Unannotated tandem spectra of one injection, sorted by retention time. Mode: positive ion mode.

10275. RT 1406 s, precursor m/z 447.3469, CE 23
m/e,rel. int.
148.9941,100
159.8856,84
228.9644,82
371.3469,89

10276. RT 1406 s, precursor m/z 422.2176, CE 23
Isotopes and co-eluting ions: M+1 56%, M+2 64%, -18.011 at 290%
m/e,rel. int.
74.9541,100
95.9823,93
360.1639,94

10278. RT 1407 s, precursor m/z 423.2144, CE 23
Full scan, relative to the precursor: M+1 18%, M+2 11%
m/e,rel. int.
59.9504,6
82.9674,6
167.9787,6
423.2142,100

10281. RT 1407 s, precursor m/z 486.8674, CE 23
m/e,rel. int.
59.4474,45
60.0938,51
60.1053,52
63.8419,54
63.9481,53
72.4675,54
74.6774,44
89.2243,52
98.5859,48
98.7045,60
109.3846,45
186.3022,60
202.0895,100

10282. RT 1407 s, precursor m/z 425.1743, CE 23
m/e,rel. int.
73.9791,24
79.9726,26
203.0627,33
228.9599,28
425.1747,100

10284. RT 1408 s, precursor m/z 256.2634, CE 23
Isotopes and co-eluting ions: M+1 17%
m/e,rel. int.
141.8297,1
256.2633,100

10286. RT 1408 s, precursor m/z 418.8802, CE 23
m/e,rel. int.
52.6223,82
56.2372,83
64.4758,84
65.8273,94
92.6721,84
201.5556,100
224.3916,84
250.8991,88
273.9993,92
302.7325,98

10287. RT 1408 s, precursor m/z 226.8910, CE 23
m/e,rel. int.
56.1502,86
56.9620,100
72.5118,94
83.5386,84
146.4098,90
149.7262,82
191.5274,88
211.7145,90

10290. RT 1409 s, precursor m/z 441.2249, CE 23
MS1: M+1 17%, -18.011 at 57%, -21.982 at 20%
m/e,rel. int.
185.2259,4
190.8643,3
200.7776,3
228.9619,3
245.7220,3
279.8064,3
441.2246,100

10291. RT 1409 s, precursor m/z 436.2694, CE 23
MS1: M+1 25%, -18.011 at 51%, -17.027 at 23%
m/e,rel. int.
57.1001,46
58.6474,49
69.8080,56
86.6527,54
118.6955,51
213.9348,51
228.9687,100
235.4213,53

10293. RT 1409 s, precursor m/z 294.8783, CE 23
m/e,rel. int.
54.6359,69
81.7323,58
100.7022,54
132.7702,60
164.9201,100
236.4034,57

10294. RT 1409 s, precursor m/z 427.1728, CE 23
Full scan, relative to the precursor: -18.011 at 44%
m/e,rel. int.
50.0459,25
53.9597,24
57.9118,22
76.0765,26
112.8508,25
258.2108,30
427.1726,100

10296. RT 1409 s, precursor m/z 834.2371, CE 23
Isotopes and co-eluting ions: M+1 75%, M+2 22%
m/e,rel. int.
202.0894,100
324.8752,57
334.7260,51
356.0697,88
411.9453,47
421.4168,47
642.1579,52

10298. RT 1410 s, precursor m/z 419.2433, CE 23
m/e,rel. int.
73.9292,77
75.8977,72
103.9588,100
117.0064,69
223.2106,90
257.8847,85
345.1641,74
386.2212,84

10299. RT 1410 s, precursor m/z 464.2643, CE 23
m/e,rel. int.
189.9424,100
193.1742,82
228.9677,93
269.7744,99
406.3023,85

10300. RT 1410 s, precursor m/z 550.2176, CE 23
m/e,rel. int.
65.0076,88
70.0335,82
81.0884,83
82.8707,77
87.9375,79
184.2227,87
185.9325,85
189.0690,83
431.0360,100

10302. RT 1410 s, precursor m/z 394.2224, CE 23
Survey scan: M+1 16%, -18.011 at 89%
m/e,rel. int.
79.0576,91
136.1047,86
150.0220,88
228.9713,100
291.0716,87

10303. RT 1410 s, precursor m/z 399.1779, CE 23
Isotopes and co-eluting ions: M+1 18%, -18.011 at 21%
m/e,rel. int.
99.8592,2
134.1060,2
138.9413,2
139.1341,2
173.8366,2
206.7851,2
228.9639,2
399.1777,100

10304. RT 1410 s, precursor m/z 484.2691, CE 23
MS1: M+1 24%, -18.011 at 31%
m/e,rel. int.
96.9759,31
134.0516,28
193.0629,29
228.9622,45
286.9860,29
323.2708,32
484.2749,100

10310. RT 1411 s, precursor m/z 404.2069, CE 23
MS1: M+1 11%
m/e,rel. int.
106.0371,41
140.1373,42
225.1885,38
228.9664,100

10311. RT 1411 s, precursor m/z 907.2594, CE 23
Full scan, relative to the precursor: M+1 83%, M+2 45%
m/e,rel. int.
107.9669,52
156.1183,30
228.9563,41
228.9690,100
276.3070,27
289.8182,30
338.0688,28
355.0700,30
426.9724,29
429.0879,35
474.8072,32

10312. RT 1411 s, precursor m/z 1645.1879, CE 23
m/e,rel. int.
165.1919,92
181.3889,87
214.4131,78
260.7896,86
265.8418,96
306.4018,79
422.3121,75
427.6827,82
624.0955,100
656.8024,83
755.7106,94

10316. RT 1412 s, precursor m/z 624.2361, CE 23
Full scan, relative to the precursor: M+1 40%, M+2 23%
m/e,rel. int.
110.8497,44
162.1078,51
179.0493,53
202.0896,100
218.1979,52
218.2122,56
228.9637,71
329.2139,52
582.1192,54

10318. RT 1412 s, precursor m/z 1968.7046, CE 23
m/e,rel. int.
202.0894,100
286.4023,69
433.3500,77
770.0711,73
847.9858,73
1104.2328,67
1389.0143,72
1443.7896,76

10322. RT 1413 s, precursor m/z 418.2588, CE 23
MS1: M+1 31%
m/e,rel. int.
56.0247,91
125.9289,84
224.1511,95
381.0656,95
399.1358,100
418.2619,98

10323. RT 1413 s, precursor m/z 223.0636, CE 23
m/e,rel. int.
57.9448,20
78.9552,17
132.8539,17
202.0347,16
223.0637,100

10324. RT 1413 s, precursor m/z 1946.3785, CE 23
m/e,rel. int.
197.4760,16
202.0779,100
370.5421,19
957.8513,18
1211.7811,17
1222.1680,19
1222.7723,17

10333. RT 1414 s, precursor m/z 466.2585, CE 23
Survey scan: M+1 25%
m/e,rel. int.
112.0021,14
129.0314,14
202.0777,100
203.0836,18
235.1774,17
250.8780,14
257.3138,13
281.2582,14

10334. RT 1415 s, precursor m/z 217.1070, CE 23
m/e,rel. int.
112.8876,14
155.0704,32
156.9612,14
202.0778,100
217.1065,53

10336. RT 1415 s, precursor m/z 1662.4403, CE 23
m/e,rel. int.
152.8461,17
173.6852,17
191.0781,16
202.0778,100
218.8968,16
304.4516,18
321.6659,17
409.6662,18
412.2177,19
785.4249,20
892.0653,28
921.1401,20
1309.8105,22

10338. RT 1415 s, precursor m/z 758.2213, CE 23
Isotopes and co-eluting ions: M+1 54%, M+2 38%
m/e,rel. int.
149.0451,7
167.0558,16
202.0777,31
221.0845,17
225.0445,9
228.1263,5
239.0952,13
281.0511,37
281.0685,6
295.1054,7
299.0617,100
313.0777,6
341.0183,12
355.0705,57
359.0278,35
369.1205,7
415.0373,44
429.0887,67
451.5323,6
473.1713,5
503.1071,48
758.2259,6

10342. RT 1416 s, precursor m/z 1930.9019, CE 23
m/e,rel. int.
171.8339,19
187.0027,19
203.0854,100
246.2961,20
345.7140,20
499.3258,23
746.7281,22
1211.2428,20
1393.9388,22
1491.9286,29
1636.6229,23
1756.7915,24

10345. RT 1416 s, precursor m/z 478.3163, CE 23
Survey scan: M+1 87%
m/e,rel. int.
70.2795,79
82.1800,91
94.9904,76
95.5644,95
103.3592,77
121.2755,87
121.6039,84
124.5948,89
145.7770,81
201.6978,100
239.1993,85

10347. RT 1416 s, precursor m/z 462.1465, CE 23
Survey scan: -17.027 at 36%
m/e,rel. int.
62.9201,56
100.8532,57
173.8269,53
228.9680,100
247.0925,47
350.3377,48
403.4505,50
435.8136,52

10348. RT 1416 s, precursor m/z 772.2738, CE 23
m/e,rel. int.
88.0941,94
104.9127,89
122.0813,100
128.0638,85
176.7839,89
272.9007,94

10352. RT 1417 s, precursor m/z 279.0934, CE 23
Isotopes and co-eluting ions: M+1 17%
m/e,rel. int.
56.0643,7
85.6713,7
90.3504,8
125.0123,8
217.4731,8
279.0930,100

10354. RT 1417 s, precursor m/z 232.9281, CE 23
m/e,rel. int.
69.9643,73
104.0653,84
112.8905,74
153.1496,68
219.7426,78
221.2110,76
232.9278,100

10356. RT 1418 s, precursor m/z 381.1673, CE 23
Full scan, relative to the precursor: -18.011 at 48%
m/e,rel. int.
74.9042,6
224.9021,6
228.9682,7
334.0737,6
381.1671,100

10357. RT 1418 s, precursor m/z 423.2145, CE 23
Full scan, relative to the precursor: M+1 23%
m/e,rel. int.
55.5248,6
59.3080,7
62.4661,7
73.5517,6
78.3768,7
89.9972,7
102.6450,6
119.7741,6
123.9943,6
129.2176,7
193.5372,6
278.6624,7
300.5317,7
423.2139,100

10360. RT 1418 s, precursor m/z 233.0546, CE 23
m/e,rel. int.
100.0279,15
158.9937,14
173.8365,17
201.9400,15
214.9177,32
233.0546,100

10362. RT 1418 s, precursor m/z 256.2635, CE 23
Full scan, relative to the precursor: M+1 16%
m/e,rel. int.
88.0757,1
256.2634,100

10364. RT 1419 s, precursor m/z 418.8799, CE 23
m/e,rel. int.
67.0346,94
140.1833,99
298.2389,100
330.8769,93

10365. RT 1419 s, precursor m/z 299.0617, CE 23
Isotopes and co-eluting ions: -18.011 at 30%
m/e,rel. int.
50.0520,53
85.9571,55
89.0667,58
115.9252,56
225.1279,100
299.0623,77

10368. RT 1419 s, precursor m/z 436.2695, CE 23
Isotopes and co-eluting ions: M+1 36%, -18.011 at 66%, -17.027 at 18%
m/e,rel. int.
55.3659,79
55.7514,88
72.3296,90
166.7325,97
228.9688,100

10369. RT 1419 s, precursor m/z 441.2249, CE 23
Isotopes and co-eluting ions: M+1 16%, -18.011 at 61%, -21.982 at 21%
m/e,rel. int.
169.0487,3
189.1767,3
191.2129,3
244.8486,3
249.7299,3
250.9855,3
318.9911,3
346.1002,4
441.2246,100

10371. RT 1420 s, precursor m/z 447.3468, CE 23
m/e,rel. int.
74.9042,52
87.9414,59
211.2197,72
228.9627,57
332.2453,61
407.3374,60
429.1476,100

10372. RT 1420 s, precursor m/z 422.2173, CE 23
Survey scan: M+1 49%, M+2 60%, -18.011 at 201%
m/e,rel. int.
72.0400,45
77.1070,57
202.0895,100
203.0708,51
253.7450,63
269.7956,46
335.1992,58
357.0409,46
417.9010,54

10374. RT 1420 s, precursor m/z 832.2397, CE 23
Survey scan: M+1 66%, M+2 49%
m/e,rel. int.
221.0845,9
234.7760,7
239.0956,10
281.0503,10
289.2942,8
299.0627,24
355.0702,100
415.0352,11
429.0891,16
622.0919,7
624.1387,7
673.9149,7
700.2907,7

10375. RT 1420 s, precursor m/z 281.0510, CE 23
m/e,rel. int.
83.0037,49
152.1527,43
281.0516,100

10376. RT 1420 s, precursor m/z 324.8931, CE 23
m/e,rel. int.
64.2666,100
66.1332,78
98.2455,72
100.4626,80
103.2532,78
112.3952,73
112.7331,85
132.5482,92
230.0072,80
239.5823,71
276.7498,86

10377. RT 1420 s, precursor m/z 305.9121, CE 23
m/e,rel. int.
54.9869,83
55.0907,79
62.3789,91
64.4365,88
65.2690,95
71.7717,97
72.4910,100
96.0366,81
131.9886,83
158.5134,74
165.4306,79
205.5755,88
226.3358,87

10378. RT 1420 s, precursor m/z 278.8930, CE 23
m/e,rel. int.
70.0276,97
138.1121,93
185.2206,100
189.0487,89

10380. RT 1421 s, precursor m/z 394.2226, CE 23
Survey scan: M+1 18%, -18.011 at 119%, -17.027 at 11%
m/e,rel. int.
64.8933,46
121.0104,45
131.0319,45
202.0896,100
228.9685,57
242.1684,48

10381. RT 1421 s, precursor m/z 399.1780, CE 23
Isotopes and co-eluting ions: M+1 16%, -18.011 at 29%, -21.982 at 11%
m/e,rel. int.
88.8878,2
228.9711,3
232.2398,2
239.8321,2
256.9601,2
399.1779,100

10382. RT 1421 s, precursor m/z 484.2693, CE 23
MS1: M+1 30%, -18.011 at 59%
m/e,rel. int.
82.0359,41
175.8599,33
228.9630,48
240.0593,37
307.6686,35
484.2746,100

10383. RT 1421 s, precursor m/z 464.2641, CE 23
m/e,rel. int.
50.8767,87
56.0912,76
56.5142,84
57.6525,100
66.6664,82
67.7769,76
69.1589,90
70.7859,91
78.4423,80
84.6619,72
106.0464,87
135.7831,82
145.9973,81
150.5166,70
151.2932,72

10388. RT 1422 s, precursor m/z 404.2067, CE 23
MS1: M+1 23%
m/e,rel. int.
51.0456,26
110.9401,23
115.0507,26
199.1001,21
207.1270,24
228.9698,100
257.1974,22
332.8076,24
339.1944,24
354.9411,40
388.7906,28

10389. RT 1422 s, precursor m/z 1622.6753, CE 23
m/e,rel. int.
228.9585,100
228.9735,98
283.5901,53
369.2309,61
1222.8931,58
1504.4309,60

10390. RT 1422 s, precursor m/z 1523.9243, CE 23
m/e,rel. int.
171.3819,83
174.5754,88
188.5597,74
196.9790,100
204.6288,92
247.6766,77
323.2891,81
356.6485,78
1510.7153,94

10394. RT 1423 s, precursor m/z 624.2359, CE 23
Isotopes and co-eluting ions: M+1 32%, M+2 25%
m/e,rel. int.
160.1565,70
165.9715,85
207.0441,79
228.9652,93
560.4291,100

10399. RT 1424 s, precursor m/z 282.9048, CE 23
m/e,rel. int.
51.6464,81
51.7694,84
68.7042,91
70.9625,85
71.2748,88
86.3569,98
93.2397,87
123.6459,85
144.0584,100
152.6210,94
161.7430,89

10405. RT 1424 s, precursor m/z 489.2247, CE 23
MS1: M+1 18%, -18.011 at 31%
m/e,rel. int.
93.0069,5
169.0791,5
228.9672,7
269.0822,6
489.2247,100

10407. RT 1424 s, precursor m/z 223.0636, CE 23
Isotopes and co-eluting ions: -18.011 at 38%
m/e,rel. int.
100.0154,18
158.1891,16
202.0897,35
223.0635,100

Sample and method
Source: Homo sapiens
Mass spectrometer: Thermo Orbitrap Exploris 240
Sample: material: cultured fibroblast cells; strain: HFF-hTERT fibroblasts; time: 48 hours post infection; treatment: HCMV infection (TB40/E-GFP); sample source: Primary human fibroblast cells (HFF)
Data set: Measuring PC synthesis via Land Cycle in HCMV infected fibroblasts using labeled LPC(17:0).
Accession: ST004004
